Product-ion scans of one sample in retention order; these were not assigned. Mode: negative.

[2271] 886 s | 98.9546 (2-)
strong (>30%): 98.955
medium (5-30%): 81.952
weak (<5%): 54.077 79.956 94.669 104.037

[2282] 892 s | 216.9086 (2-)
strong (>30%): 96.959

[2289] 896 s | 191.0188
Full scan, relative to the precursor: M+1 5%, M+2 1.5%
strong (>30%): 87.008 111.008
medium (5-30%): 57.033 85.028 129.018 191.019

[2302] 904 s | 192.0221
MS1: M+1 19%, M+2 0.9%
strong (>30%): 112.011
medium (5-30%): 85.028 86.031 87.007 88.011 111.008 130.022 174.012 192.023

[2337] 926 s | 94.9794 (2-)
strong (>30%): 76.969
medium (5-30%): 94.979

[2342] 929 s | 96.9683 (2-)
strong (>30%): 78.958
medium (5-30%): 79.956 96.968

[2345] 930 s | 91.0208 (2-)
strong (>30%): 74.990 93.000
medium (5-30%): 59.966 91.021

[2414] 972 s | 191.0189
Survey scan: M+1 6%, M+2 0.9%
strong (>30%): 87.008 111.008
medium (5-30%): 57.033 85.028 129.018 191.019

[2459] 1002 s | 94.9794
strong (>30%): 76.969
medium (5-30%): 94.979

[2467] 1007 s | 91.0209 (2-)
strong (>30%): 74.990 93.000
medium (5-30%): 59.966 75.961 91.021

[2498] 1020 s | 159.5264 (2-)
strong (>30%): 59.013 86.023 111.008 172.061 217.895
medium (5-30%): 64.771 102.055 118.429 128.035 128.071 146.045 185.441 216.051 217.869

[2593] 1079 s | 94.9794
strong (>30%): 76.969
medium (5-30%): 94.979

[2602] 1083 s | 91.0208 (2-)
strong (>30%): 74.990 93.000
medium (5-30%): 59.966 75.961 91.021

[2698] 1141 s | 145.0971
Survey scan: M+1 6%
strong (>30%): 145.097
weak (<5%): 50.847 51.290 75.974 97.695 127.489

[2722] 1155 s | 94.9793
strong (>30%): 76.969
medium (5-30%): 94.979

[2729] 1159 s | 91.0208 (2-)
strong (>30%): 74.990 93.000
medium (5-30%): 59.966 75.961 91.021

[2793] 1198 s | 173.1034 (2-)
strong (>30%): 131.081
medium (5-30%): 173.103
weak (<5%): 156.077

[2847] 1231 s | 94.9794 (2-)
strong (>30%): 76.969
medium (5-30%): 94.979

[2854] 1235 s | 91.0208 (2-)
strong (>30%): 74.990 93.000
medium (5-30%): 59.966 91.021
weak (<5%): 75.961

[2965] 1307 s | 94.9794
strong (>30%): 76.969
medium (5-30%): 94.979

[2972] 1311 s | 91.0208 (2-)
strong (>30%): 74.990 93.000
medium (5-30%): 59.966 75.961 91.020

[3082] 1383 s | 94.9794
strong (>30%): 76.969
medium (5-30%): 94.980

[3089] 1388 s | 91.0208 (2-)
strong (>30%): 74.989 93.000
medium (5-30%): 59.966 75.961 91.021

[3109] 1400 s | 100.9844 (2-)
strong (>30%): 56.994 60.992
medium (5-30%): 61.923 115.444

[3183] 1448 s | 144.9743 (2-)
strong (>30%): 56.994 58.461 60.193 63.983 88.384 115.942

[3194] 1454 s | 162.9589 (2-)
strong (>30%): 56.995 122.967 140.977
medium (5-30%): 162.959 166.956 184.967
weak (<5%): 59.984

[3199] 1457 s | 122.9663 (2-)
strong (>30%): 56.995 59.984
medium (5-30%): 50.264 53.086 62.678 70.421 97.787 141.816

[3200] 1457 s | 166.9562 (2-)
strong (>30%): 56.995 60.992 122.966 140.977 166.957 184.967
medium (5-30%): 59.984 62.940 70.385 78.296 79.173 102.013 115.383 115.443

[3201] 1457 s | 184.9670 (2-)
strong (>30%): 56.994 60.992 122.966 140.977 157.125 166.957
medium (5-30%): 55.918 103.667 115.443 184.967

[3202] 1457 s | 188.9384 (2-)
strong (>30%): 56.995 59.984 188.939 206.949
weak (<5%): 206.927

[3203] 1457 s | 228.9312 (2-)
strong (>30%): 56.995 188.939 206.949
medium (5-30%): 59.984 215.063 228.932

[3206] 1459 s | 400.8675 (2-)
strong (>30%): 400.868
medium (5-30%): 56.995 188.939 206.949 212.213 294.904 312.915
weak (<5%): 59.984 70.243 84.764 212.188 279.335 356.905 461.758

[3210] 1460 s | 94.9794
strong (>30%): 76.969
medium (5-30%): 94.979

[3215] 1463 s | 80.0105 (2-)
strong (>30%): 52.533 56.364 59.673 62.677 62.863 67.640 70.252 71.520 76.697 77.035 77.835 82.879 85.690 95.443

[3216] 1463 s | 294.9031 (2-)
strong (>30%): 56.995 188.939 206.949 294.903 312.914
medium (5-30%): 59.984 213.585 213.610 250.940

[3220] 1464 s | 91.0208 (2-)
strong (>30%): 74.990 93.000
medium (5-30%): 59.966 75.961 91.021

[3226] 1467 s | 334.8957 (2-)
strong (>30%): 56.995 294.903 312.915 334.896
medium (5-30%): 59.984 188.938 206.949 212.967 212.993 356.903
weak (<5%): 228.931

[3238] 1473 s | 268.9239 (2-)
strong (>30%): 56.995 188.939 228.931
medium (5-30%): 59.984 206.949 214.014 268.923 272.921

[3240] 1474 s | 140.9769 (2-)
strong (>30%): 60.752 89.851 107.678 115.440 157.132 159.888

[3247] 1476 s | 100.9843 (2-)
strong (>30%): 56.995 60.992

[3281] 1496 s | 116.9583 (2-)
strong (>30%): 60.992 72.969
medium (5-30%): 51.892 53.644 57.594 62.677 78.292 91.065

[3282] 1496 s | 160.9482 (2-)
strong (>30%): 60.992 72.968
medium (5-30%): 116.959
weak (<5%): 62.677 83.749 85.866 128.049

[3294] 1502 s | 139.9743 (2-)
strong (>30%): 76.499 88.386 133.883

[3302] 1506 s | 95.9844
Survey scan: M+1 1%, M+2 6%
strong (>30%): 77.968
medium (5-30%): 89.165

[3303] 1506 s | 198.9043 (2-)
strong (>30%): 60.992 154.914
medium (5-30%): 56.584 72.968 172.925 198.904 216.014 216.040
weak (<5%): 51.055 79.683 158.244

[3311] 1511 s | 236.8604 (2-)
strong (>30%): 59.984 72.968 236.861
medium (5-30%): 60.992
weak (<5%): 130.938 214.847 254.871

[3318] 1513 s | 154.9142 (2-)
strong (>30%): 59.984 72.969
medium (5-30%): 58.422 60.992 78.293 100.271 106.774 150.205

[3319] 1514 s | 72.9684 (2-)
strong (>30%): 50.864 81.607 83.991 89.976

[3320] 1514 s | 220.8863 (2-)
strong (>30%): 56.995 59.984 220.887
medium (5-30%): 72.969 215.301
weak (<5%): 60.992 98.266 215.276 238.897

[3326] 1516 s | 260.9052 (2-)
strong (>30%): 60.992 116.959 204.912 214.270
medium (5-30%): 72.802 81.626 121.506 133.888 152.424 154.914 160.949 198.904 218.510

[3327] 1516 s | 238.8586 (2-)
strong (>30%): 59.984 72.968 238.859
medium (5-30%): 60.992 74.967 214.787 256.870
weak (<5%): 118.837 130.938

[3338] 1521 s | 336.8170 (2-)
strong (>30%): 236.861
medium (5-30%): 59.984 72.968 213.538 292.828 336.817

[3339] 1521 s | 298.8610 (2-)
strong (>30%): 236.861
medium (5-30%): 59.984 72.969 217.046 254.873
weak (<5%): 60.992

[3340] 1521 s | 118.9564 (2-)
strong (>30%): 60.992
medium (5-30%): 56.565 56.849 74.967 94.434 100.563 101.034 115.438 139.789

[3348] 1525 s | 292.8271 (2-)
strong (>30%): 236.861
medium (5-30%): 59.984 72.968 213.637
weak (<5%): 254.871

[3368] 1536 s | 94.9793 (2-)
strong (>30%): 76.969
medium (5-30%): 94.979

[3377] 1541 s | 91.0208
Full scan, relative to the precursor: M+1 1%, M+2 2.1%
strong (>30%): 74.990
medium (5-30%): 59.966 75.961 91.021

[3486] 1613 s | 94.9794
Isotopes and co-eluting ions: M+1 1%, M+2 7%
strong (>30%): 76.969
medium (5-30%): 94.979

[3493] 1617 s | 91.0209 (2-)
strong (>30%): 74.990 93.000
medium (5-30%): 59.966 91.021

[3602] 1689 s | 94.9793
strong (>30%): 76.969
medium (5-30%): 94.979

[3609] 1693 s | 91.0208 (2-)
strong (>30%): 74.989 93.000
medium (5-30%): 59.966 75.961 91.021

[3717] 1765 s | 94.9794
strong (>30%): 76.969
medium (5-30%): 94.979

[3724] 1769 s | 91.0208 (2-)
strong (>30%): 74.990 93.000
medium (5-30%): 59.966 91.021
weak (<5%): 75.961

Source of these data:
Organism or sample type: Mus musculus
Mass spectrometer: Thermo Q Exactive HF hybrid Orbitrap
Study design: Neonatal mice were made hyperglycemic with streptozotocin to model phase I retinopathy of prematurity, and retinas at postnatal day 10 were compared with vehicle-injected controls. The study asks how hyperglycemia changes retinal amino acid and metabolite profiles.
Material: Retina
Method: HILIC; SeQuant ZIC-pHILIC (150 x 2.1mm, 5um)
Time: postnatal day 10
Extract: 80% methanol
Health: hyperglycemia-associated retinopathy (phase I ROP model)
Strain: C57BL/6J
Treatment: streptozotocin 50 mg/kg/day i.p. P1-P9
Dataset: Postnatal hyperglycemia alters amino acid profile in retinas
